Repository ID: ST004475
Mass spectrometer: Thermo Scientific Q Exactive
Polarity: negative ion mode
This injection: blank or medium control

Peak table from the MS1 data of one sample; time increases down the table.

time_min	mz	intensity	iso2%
6.19	140.799	2.8e4	-
6.19	144.045	2.7e4	-
6.19	191.108	2.6e4	-
6.19	201.113	2.4e4	-
6.20	141.967	9.0e4	-
6.20	176.984	3.6e4	-
6.20	156.060	2.6e4	-
6.20	137.072	2.5e4	-
6.20	139.051	2.3e4	-
6.21	124.052	2.6e4	-
6.22	92.975	2.0e5	-
6.22	151.022	3.2e4	-
6.22	148.970	3.1e4	-
6.22	204.968	3.0e4	-
6.22	163.046	2.9e4	-
6.22	132.992	2.8e4	-
6.22	181.917	2.8e4	-
6.22	301.217	2.1e4	-
6.23	164.042	2.2e5	-
6.23	114.936	1.2e5	-
6.23	103.025	9.0e4	-
6.23	119.077	6.3e4	-
6.23	338.999	3.6e4	-
6.23	92.011	3.2e4	-
6.23	98.949	2.8e4	-
6.24	156.912	1.3e5	-
6.24	368.977	9.8e4	-
6.24	203.023	8.0e4	-
6.24	101.981	7.5e4	-
6.24	598.954	5.3e4	-
6.24	203.032	5.0e4	-
6.24	106.024	2.4e4	-
6.24	168.002	2.3e4	-
6.24	152.919	2.3e4	-
6.25	161.884	2.7e4	-
6.26	159.887	1.3e5	-
6.26	232.975	8.2e4	-
6.26	434.948	6.5e4	-
6.26	118.993	6.2e4	-
6.26	161.885	5.5e4	-
